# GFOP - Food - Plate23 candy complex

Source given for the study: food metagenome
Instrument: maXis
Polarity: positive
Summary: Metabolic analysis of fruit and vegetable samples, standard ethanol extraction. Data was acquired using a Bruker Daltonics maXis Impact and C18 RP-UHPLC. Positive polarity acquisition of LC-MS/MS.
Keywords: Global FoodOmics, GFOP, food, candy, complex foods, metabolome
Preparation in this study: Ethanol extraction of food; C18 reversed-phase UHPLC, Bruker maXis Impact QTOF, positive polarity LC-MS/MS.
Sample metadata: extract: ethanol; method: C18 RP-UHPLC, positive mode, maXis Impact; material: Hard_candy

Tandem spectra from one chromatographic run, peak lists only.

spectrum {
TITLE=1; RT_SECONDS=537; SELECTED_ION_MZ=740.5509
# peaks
133.0836 | 606;
309.2781 | 9999;
310.2816 | 2132;
740.5505 | 400
}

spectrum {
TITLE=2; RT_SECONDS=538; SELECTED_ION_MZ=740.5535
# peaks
133.0845 | 583;
309.2783 | 9999;
310.2810 | 2103
}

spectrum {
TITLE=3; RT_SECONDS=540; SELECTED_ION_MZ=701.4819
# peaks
133.0843 | 66;
309.2775 | 307;
310.2829 | 263;
311.2844 | 155;
365.1061 | 154;
419.2403 | 62;
697.4410 | 72;
698.4526 | 716;
699.4516 | 221;
701.4806 | 9999
}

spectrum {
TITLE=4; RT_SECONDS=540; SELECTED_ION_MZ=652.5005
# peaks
309.2784 | 9999;
310.2821 | 1942
}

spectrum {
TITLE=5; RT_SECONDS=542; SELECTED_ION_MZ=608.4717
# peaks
309.2780 | 9999;
310.2843 | 2281;
311.2881 | 341;
365.1040 | 482
}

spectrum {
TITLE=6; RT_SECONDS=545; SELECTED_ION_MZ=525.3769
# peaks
522.5974 | 300;
523.3632 | 1302;
525.3752 | 9999
}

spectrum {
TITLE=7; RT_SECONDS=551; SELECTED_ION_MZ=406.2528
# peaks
119.0847 | 496;
196.1110 | 1869;
197.1146 | 332;
390.2220 | 127;
406.2523 | 9999
}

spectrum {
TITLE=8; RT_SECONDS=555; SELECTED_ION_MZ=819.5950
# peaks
184.0734 | 1388;
365.1066 | 1649;
421.2927 | 9999;
422.2959 | 2756;
423.2982 | 600
}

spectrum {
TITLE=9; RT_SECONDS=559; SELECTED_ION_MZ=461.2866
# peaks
159.0640 | 606;
181.0456 | 1110;
379.2827 | 2612;
380.2884 | 1077;
381.2876 | 490;
401.2692 | 2284;
402.2235 | 581;
461.2880 | 9999
}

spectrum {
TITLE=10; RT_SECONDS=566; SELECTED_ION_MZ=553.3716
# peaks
550.6301 | 2978;
551.6318 | 1767;
553.3733 | 9999
}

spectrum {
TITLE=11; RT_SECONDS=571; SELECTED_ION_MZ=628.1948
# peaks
149.0428 | 669;
167.0555 | 440;
207.0286 | 532;
223.0631 | 4245;
224.0635 | 901;
225.0423 | 2318;
226.0438 | 401;
266.9967 | 1598;
267.9953 | 371;
281.0504 | 2082;
282.0515 | 383;
285.0093 | 3156;
286.0093 | 911;
287.0092 | 463;
297.0802 | 1143;
299.0603 | 3598;
300.0608 | 1393;
301.0565 | 530;
341.0180 | 1142;
355.0691 | 9999;
356.0710 | 3374;
357.0667 | 2010;
358.0677 | 344;
359.0289 | 2076;
360.0306 | 871;
361.0294 | 488;
371.1031 | 2113;
372.0989 | 714;
373.0903 | 605;
429.0922 | 936;
445.1172 | 588
}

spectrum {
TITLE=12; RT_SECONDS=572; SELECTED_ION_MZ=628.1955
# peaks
73.0462 | 932;
149.0428 | 837;
167.0547 | 801;
207.0324 | 798;
223.0625 | 6015;
224.0634 | 1112;
225.0424 | 3147;
226.0438 | 435;
266.9992 | 1846;
267.9988 | 338;
281.0515 | 1999;
282.0536 | 516;
283.0465 | 461;
285.0090 | 4172;
286.0109 | 1088;
287.0046 | 482;
297.0820 | 765;
299.0613 | 5024;
300.0598 | 1247;
301.0611 | 951;
303.0186 | 392;
341.0152 | 871;
342.0163 | 331;
355.0695 | 9999;
356.0694 | 3347;
357.0672 | 2069;
359.0280 | 2389;
360.0276 | 880;
361.0270 | 472;
371.1008 | 2279;
372.1005 | 762;
373.0964 | 601;
429.0883 | 1031;
430.0886 | 348;
431.0904 | 337
}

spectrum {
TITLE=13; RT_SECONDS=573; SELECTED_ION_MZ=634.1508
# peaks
209.0267 | 522;
223.0630 | 1083;
224.0685 | 626;
225.0560 | 959;
281.0484 | 639;
282.0538 | 522;
285.0099 | 705;
287.0065 | 770;
288.0096 | 541;
298.0870 | 554;
299.0573 | 711;
300.0632 | 600;
301.0554 | 822;
302.0647 | 724;
355.0654 | 580;
356.0710 | 1291;
357.0648 | 1800;
358.0747 | 1389;
359.0590 | 809;
361.0231 | 926;
362.0296 | 502;
373.0898 | 561;
374.0949 | 626;
634.1531 | 9999
}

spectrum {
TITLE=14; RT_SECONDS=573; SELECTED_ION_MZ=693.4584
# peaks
227.1284 | 1307;
365.1047 | 1104;
437.2134 | 1086;
483.3752 | 581;
505.3509 | 2033;
506.3545 | 871;
509.3857 | 848;
597.4883 | 500;
633.1598 | 453;
691.4468 | 604;
691.5132 | 639;
693.4569 | 9999
}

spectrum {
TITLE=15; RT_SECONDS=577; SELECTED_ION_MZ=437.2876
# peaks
83.0833 | 183;
95.0822 | 226;
109.1003 | 464;
137.1327 | 280;
159.0639 | 1034;
181.0454 | 894;
239.2375 | 806;
240.2401 | 261;
355.2839 | 5854;
356.2869 | 1208;
357.2938 | 303;
377.2660 | 1902;
378.2711 | 522;
437.2868 | 9999
}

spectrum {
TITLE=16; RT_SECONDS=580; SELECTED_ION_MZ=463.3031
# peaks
95.0834 | 145;
97.0985 | 193;
111.1153 | 156;
121.1017 | 141;
135.1142 | 296;
149.1322 | 166;
151.1484 | 113;
159.0638 | 533;
165.1648 | 154;
181.0459 | 579;
247.2395 | 101;
265.2509 | 571;
266.2560 | 184;
305.2452 | 119;
381.2989 | 3349;
382.3036 | 1142;
403.2827 | 1485;
404.2826 | 449;
463.3037 | 9999
}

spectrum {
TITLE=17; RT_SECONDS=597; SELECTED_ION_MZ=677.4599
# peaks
195.0974 | 406;
211.0918 | 491;
227.1294 | 442;
284.8132 | 367;
365.1073 | 481;
421.2192 | 1282;
489.3610 | 914;
490.3554 | 316;
505.3454 | 781;
506.3580 | 328;
576.5092 | 299;
577.5195 | 572;
674.5110 | 289;
675.4442 | 501;
677.4602 | 9999
}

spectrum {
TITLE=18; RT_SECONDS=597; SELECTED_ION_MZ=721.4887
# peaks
211.0979 | 229;
227.1271 | 269;
365.1086 | 338;
437.2085 | 496;
511.3979 | 394;
533.3790 | 1372;
534.3926 | 538;
599.4993 | 328;
719.4705 | 1276;
721.4865 | 9999
}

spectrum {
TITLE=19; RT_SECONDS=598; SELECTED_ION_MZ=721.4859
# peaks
171.1049 | 215;
211.0933 | 640;
227.1255 | 451;
365.1038 | 212;
437.2177 | 1131;
441.2514 | 200;
533.3762 | 1922;
534.3810 | 224;
603.5362 | 193;
621.4954 | 181;
719.4691 | 599;
721.4854 | 9999
}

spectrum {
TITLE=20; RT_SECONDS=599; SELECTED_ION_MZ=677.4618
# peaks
156.1380 | 1804;
171.1003 | 795;
200.1659 | 1085;
227.1273 | 1338;
366.1130 | 643;
379.1661 | 505;
399.2342 | 498;
421.2213 | 1249;
489.3558 | 1344;
493.3823 | 681;
505.3482 | 1155;
577.5285 | 965;
674.4503 | 650;
675.4312 | 909;
677.4602 | 9999
}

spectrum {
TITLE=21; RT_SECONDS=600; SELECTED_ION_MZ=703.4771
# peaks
109.0981 | 481;
203.0509 | 733;
211.0922 | 718;
223.0646 | 543;
225.0419 | 288;
227.1251 | 561;
265.2491 | 328;
281.0541 | 394;
297.0816 | 303;
299.0613 | 540;
339.2799 | 299;
355.0715 | 1313;
356.0755 | 591;
359.0284 | 685;
365.1056 | 3049;
366.1127 | 565;
371.1021 | 357;
373.0739 | 310;
399.2325 | 427;
421.2210 | 824;
422.2106 | 346;
423.2325 | 310;
429.0836 | 292;
494.3904 | 383;
515.3686 | 642;
531.3660 | 915;
532.3690 | 390;
577.5187 | 303;
603.5299 | 507;
605.5521 | 332;
701.4641 | 412;
703.4760 | 9999
}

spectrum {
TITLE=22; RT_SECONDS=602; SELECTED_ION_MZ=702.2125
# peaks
73.0453 | 906;
147.0658 | 389;
149.0434 | 901;
167.0566 | 640;
223.0632 | 5180;
224.0618 | 1127;
225.0418 | 1526;
226.0429 | 480;
266.9995 | 1365;
281.0501 | 2032;
282.0483 | 680;
285.0080 | 3347;
286.0109 | 804;
297.0816 | 1424;
298.0851 | 417;
299.0606 | 4753;
300.0618 | 1361;
301.0578 | 1071;
341.0179 | 1689;
342.0180 | 788;
355.0692 | 9999;
356.0695 | 3923;
357.0683 | 1911;
358.0730 | 453;
359.0269 | 4148;
360.0293 | 1626;
361.0264 | 570;
365.1073 | 1261;
371.1026 | 3198;
372.1015 | 833;
373.0987 | 948;
429.0878 | 2688;
430.0921 | 1203;
431.0870 | 906;
445.1219 | 886;
446.1195 | 485
}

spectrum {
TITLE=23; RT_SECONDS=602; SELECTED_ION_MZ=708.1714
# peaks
210.0275 | 237;
223.0640 | 601;
224.0635 | 397;
225.0563 | 613;
227.1347 | 324;
281.0502 | 324;
283.0466 | 543;
287.0071 | 386;
299.0616 | 733;
300.0689 | 584;
301.0612 | 672;
302.0568 | 266;
343.0234 | 234;
355.0688 | 634;
356.0666 | 736;
357.0648 | 1136;
358.0670 | 946;
359.0649 | 374;
360.0300 | 502;
361.0245 | 768;
362.0334 | 409;
365.1006 | 1454;
366.1111 | 245;
372.1030 | 248;
373.1003 | 362;
374.0979 | 455;
431.0901 | 461;
432.0859 | 330;
447.1155 | 310;
704.4772 | 596;
705.4749 | 353;
708.1694 | 9999
}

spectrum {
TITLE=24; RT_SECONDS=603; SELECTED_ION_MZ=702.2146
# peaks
73.0461 | 732;
147.0628 | 475;
149.0473 | 579;
167.0543 | 1162;
207.0264 | 416;
223.0624 | 3369;
224.0618 | 967;
225.0410 | 2232;
226.0377 | 551;
266.9980 | 1031;
281.0496 | 2224;
282.0533 | 633;
285.0097 | 2232;
286.0080 | 655;
297.0825 | 1420;
299.0622 | 4714;
300.0628 | 1682;
301.0574 | 515;
341.0189 | 1302;
342.0166 | 637;
343.0167 | 470;
355.0688 | 9999;
356.0707 | 3784;
357.0690 | 1993;
359.0282 | 3859;
360.0273 | 1388;
361.0265 | 841;
365.1047 | 3715;
371.1012 | 2978;
372.1011 | 669;
373.0921 | 624;
429.0841 | 1166;
430.0878 | 778;
535.3888 | 868;
601.5153 | 511;
603.5399 | 701
}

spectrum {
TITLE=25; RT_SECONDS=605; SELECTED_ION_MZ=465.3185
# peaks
159.0619 | 760;
181.0451 | 870;
383.3118 | 3625;
384.3151 | 1037;
405.3000 | 1428;
406.3032 | 647;
463.3224 | 337;
465.3189 | 9999
}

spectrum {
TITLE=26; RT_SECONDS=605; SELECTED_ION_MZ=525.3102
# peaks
80.9457 | 1041;
82.9412 | 613;
167.1065 | 410;
383.3200 | 446;
465.3162 | 1642;
522.5958 | 1249;
523.6058 | 812;
525.3089 | 9999
}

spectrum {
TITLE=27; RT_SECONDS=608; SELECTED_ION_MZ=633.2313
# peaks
109.1014 | 437;
181.0461 | 540;
195.0870 | 452;
365.1032 | 579;
383.3194 | 1247;
405.2951 | 1100;
465.3176 | 9999;
466.3227 | 2396;
467.3285 | 393;
493.3875 | 560;
631.4225 | 398;
631.4690 | 535
}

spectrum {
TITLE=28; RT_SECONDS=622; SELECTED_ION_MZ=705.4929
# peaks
203.0522 | 363;
211.0937 | 374;
365.1058 | 1027;
421.2239 | 564;
511.4012 | 185;
517.3899 | 1038;
518.3915 | 385;
533.3796 | 860;
534.3851 | 303;
605.5590 | 192;
703.4730 | 714;
705.4938 | 9999
}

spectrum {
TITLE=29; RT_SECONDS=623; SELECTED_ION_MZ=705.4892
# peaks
185.0391 | 269;
195.0985 | 489;
203.0504 | 540;
211.0871 | 234;
365.1057 | 1208;
366.0959 | 201;
421.2200 | 1019;
422.2269 | 177;
495.4144 | 316;
511.4016 | 222;
517.3883 | 684;
518.3903 | 407;
533.3779 | 662;
534.3844 | 355;
535.3979 | 218;
605.5540 | 228;
703.3956 | 164;
703.4768 | 785;
705.4927 | 9999
}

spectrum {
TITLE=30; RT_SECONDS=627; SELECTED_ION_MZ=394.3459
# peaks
134.0954 | 1231;
322.2492 | 1104;
323.2596 | 429;
394.3473 | 9999
}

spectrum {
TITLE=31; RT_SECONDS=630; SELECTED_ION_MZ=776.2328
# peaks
73.0461 | 351;
147.0656 | 359;
149.0444 | 726;
167.0542 | 470;
223.0631 | 3122;
224.0614 | 718;
225.0453 | 869;
267.0005 | 657;
281.0491 | 1787;
285.0088 | 2008;
286.0071 | 587;
297.0822 | 918;
298.0836 | 462;
299.0610 | 4541;
300.0629 | 1214;
301.0582 | 663;
341.0186 | 1240;
342.0190 | 466;
343.0138 | 353;
355.0699 | 9999;
356.0688 | 3762;
357.0681 | 1965;
359.0280 | 3398;
360.0275 | 938;
361.0229 | 778;
371.1015 | 2778;
372.0999 | 1352;
373.1040 | 752;
415.0363 | 438;
429.0867 | 2031;
430.0910 | 942;
431.0851 | 720;
445.1199 | 984;
446.1169 | 409;
447.1179 | 363;
503.1056 | 335
}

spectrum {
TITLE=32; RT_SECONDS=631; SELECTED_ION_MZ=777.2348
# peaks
73.0436 | 526;
149.0428 | 876;
167.0533 | 473;
223.0629 | 2978;
224.0635 | 526;
225.0412 | 1499;
226.0437 | 329;
266.9989 | 834;
281.0508 | 2007;
285.0085 | 2157;
287.0059 | 577;
297.0804 | 625;
298.0800 | 362;
299.0618 | 3972;
300.0617 | 1059;
301.0605 | 886;
341.0169 | 1193;
342.0179 | 703;
355.0698 | 9999;
356.0696 | 2474;
357.0674 | 1594;
359.0270 | 3701;
360.0281 | 1271;
361.0236 | 721;
365.1096 | 458;
371.0986 | 2229;
372.0998 | 804;
373.0836 | 577;
374.0961 | 449;
415.0378 | 506;
429.0890 | 1938;
430.0882 | 691;
431.0798 | 521;
438.2853 | 434;
445.1180 | 817;
503.1100 | 377
}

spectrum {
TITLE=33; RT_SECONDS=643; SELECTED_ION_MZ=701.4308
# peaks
190.8995 | 380;
203.0511 | 1103;
365.1053 | 3576;
417.2378 | 448;
601.5233 | 330;
698.4800 | 613;
698.9957 | 731;
699.4444 | 410;
699.4916 | 397;
701.4326 | 9999
}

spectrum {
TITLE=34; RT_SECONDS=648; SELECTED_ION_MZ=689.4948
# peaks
190.9011 | 531;
195.1021 | 363;
365.1115 | 770;
405.2213 | 1009;
495.4057 | 590;
496.4164 | 354;
517.3856 | 1860;
518.3887 | 560;
686.4363 | 344;
687.4447 | 446;
689.4979 | 9999
}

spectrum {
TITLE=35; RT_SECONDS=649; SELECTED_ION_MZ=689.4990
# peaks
190.9001 | 1164;
195.0949 | 471;
365.1045 | 471;
405.2242 | 1083;
406.2306 | 569;
495.4030 | 531;
517.3875 | 1560;
518.3906 | 726;
527.3314 | 423;
686.4587 | 493;
689.4959 | 9999
}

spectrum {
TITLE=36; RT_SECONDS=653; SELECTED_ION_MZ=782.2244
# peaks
99.0792 | 3984;
184.0708 | 3784;
186.1198 | 6972;
273.1872 | 4262;
331.2096 | 3545;
351.2213 | 5937;
365.1052 | 4980;
380.2467 | 7729;
409.2696 | 8647;
438.2924 | 9999;
447.2868 | 4702;
467.3076 | 5058;
467.3750 | 3625;
496.3287 | 5141;
496.8383 | 3466;
525.3489 | 9599;
554.3785 | 7968;
554.8787 | 4182;
563.3714 | 5297;
612.4127 | 3745;
641.4272 | 3664;
679.4642 | 6811;
737.5032 | 6533;
779.5416 | 3147
}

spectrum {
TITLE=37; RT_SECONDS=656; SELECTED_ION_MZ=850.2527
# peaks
149.0462 | 687;
167.0527 | 446;
221.0819 | 392;
223.0611 | 2524;
224.0614 | 422;
225.0415 | 432;
239.0920 | 359;
266.9932 | 640;
281.0518 | 1042;
285.0076 | 1725;
286.0077 | 377;
297.0826 | 1262;
299.0601 | 3415;
300.0629 | 789;
301.0584 | 436;
341.0188 | 797;
355.0692 | 9999;
356.0702 | 3249;
357.0678 | 2113;
358.0642 | 322;
359.0284 | 2433;
360.0270 | 1463;
361.0300 | 1283;
371.1014 | 5009;
372.1047 | 1897;
373.0935 | 867;
415.0394 | 442;
429.0871 | 2232;
430.0867 | 1125;
431.0901 | 530;
445.1159 | 1219;
446.1194 | 581;
447.1202 | 412;
503.1154 | 316;
847.6160 | 406;
848.6180 | 306
}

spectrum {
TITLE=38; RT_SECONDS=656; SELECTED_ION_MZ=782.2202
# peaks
99.0825 | 3825;
117.0905 | 4946;
175.1312 | 4729;
184.0735 | 3645;
215.1464 | 4477;
233.1731 | 5561;
244.1698 | 3791;
342.2191 | 4982;
365.1019 | 3069;
380.7473 | 3899;
389.2478 | 5810;
409.2539 | 4477;
409.7572 | 4511;
438.2931 | 9096;
438.7890 | 5307;
447.2821 | 3176;
467.3110 | 8012;
467.8152 | 3825;
495.3196 | 4079;
496.3329 | 9999;
496.8339 | 4729;
505.3403 | 4079;
525.3472 | 6821;
525.8481 | 3139;
554.3722 | 7040;
554.8730 | 8593;
563.3863 | 4548;
583.3904 | 4440;
583.8951 | 5561;
612.4247 | 4116;
679.4596 | 3935;
690.4529 | 2961;
737.4975 | 5956;
779.5406 | 3032;
780.0228 | 3176;
780.5186 | 3320
}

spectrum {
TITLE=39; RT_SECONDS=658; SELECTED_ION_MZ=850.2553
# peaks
149.0422 | 622;
221.0827 | 545;
223.0618 | 2441;
224.0668 | 354;
225.0413 | 396;
226.0417 | 368;
239.0963 | 522;
281.0494 | 1249;
285.0068 | 1383;
286.0076 | 405;
297.0813 | 778;
299.0614 | 3022;
300.0616 | 995;
301.0599 | 410;
341.0187 | 850;
355.0692 | 9999;
356.0705 | 2514;
357.0673 | 2024;
358.0659 | 399;
359.0283 | 2863;
360.0292 | 1158;
361.0301 | 467;
365.1070 | 356;
371.0995 | 3305;
372.1037 | 1304;
373.0919 | 912;
374.0993 | 371;
415.0352 | 365;
429.0857 | 2406;
430.0897 | 827;
431.0854 | 804;
445.1212 | 1175;
846.6051 | 490;
846.9035 | 479;
847.6140 | 924;
848.6156 | 385
}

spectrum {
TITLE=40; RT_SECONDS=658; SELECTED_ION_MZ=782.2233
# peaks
117.0904 | 4567;
175.1286 | 2423;
233.1699 | 3342;
313.1920 | 2256;
351.7282 | 3037;
365.1116 | 3564;
371.2432 | 2145;
380.2504 | 5322;
389.2473 | 5263;
408.2552 | 2368;
409.2638 | 7436;
409.7690 | 4680;
438.2867 | 8744;
438.7866 | 2451;
447.3006 | 2702;
467.8092 | 2898;
487.3236 | 2284;
496.3298 | 9999;
496.8337 | 5014;
505.3377 | 3371;
525.3495 | 6293;
525.8477 | 3203;
554.3735 | 4372;
563.3662 | 3203;
583.3896 | 2981;
621.4189 | 2423;
641.4265 | 2534;
645.5431 | 3928;
679.4648 | 3733;
680.4541 | 3510;
699.4684 | 2173;
737.5059 | 6074
}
